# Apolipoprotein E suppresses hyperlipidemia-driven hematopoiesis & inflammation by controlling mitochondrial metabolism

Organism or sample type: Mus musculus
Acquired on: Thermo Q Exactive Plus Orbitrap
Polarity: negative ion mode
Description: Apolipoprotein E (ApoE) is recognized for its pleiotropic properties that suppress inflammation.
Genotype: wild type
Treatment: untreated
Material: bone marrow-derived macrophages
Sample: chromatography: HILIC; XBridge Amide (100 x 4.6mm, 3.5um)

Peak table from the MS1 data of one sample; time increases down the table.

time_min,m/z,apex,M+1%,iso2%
15.54,130.958,9.9e5,-,-
15.60,125.900,1.1e5,-,-
15.63,116.929,7.1e5,-,-
15.63,141.013,1.6e5,-,-
15.63,122.025,8.1e4,-,-
15.63,89.028,5.3e4,-,-
15.63,141.027,4.8e4,-,-
15.66,141.011,1.7e5,-,-
15.66,140.844,7.7e4,-,-
15.66,141.080,7.5e4,-,-
15.69,76.970,5.9e4,-,-
15.72,154.996,1.0e5,-,-
15.72,278.011,4.5e4,-,-
15.74,158.912,1.1e5,-,-
15.74,140.973,4.9e4,-,-
15.77,76.970,5.8e4,-,-
15.89,481.978,7.6e4,-,-
15.89,281.480,4.0e4,-,-
15.89,402.012,4.0e4,-,-
15.92,130.958,9.1e5,-,-
15.92,125.900,1.0e5,-,-
15.95,140.842,1.2e5,-,-
15.95,154.996,9.3e4,-,-
15.95,154.800,7.1e4,-,-
15.95,89.112,6.1e4,-,-
15.95,88.937,4.8e4,-,-
15.97,122.025,8.4e4,-,-
15.97,119.170,7.2e4,-,-
16.00,140.954,7.7e4,-,-
16.00,338.990,7.6e4,-,-
16.03,141.062,6.0e4,-,-
16.03,141.081,6.0e4,-,-
16.12,122.025,8.8e4,-,-
16.15,278.011,5.1e4,-,-
16.18,133.015,9.4e5,-,-
16.18,125.900,1.2e5,-,-
16.18,158.912,1.1e5,-,-
16.18,521.984,8.6e4,-,-
16.18,598.185,7.8e4,60,-
16.18,60.020,5.8e4,-,-
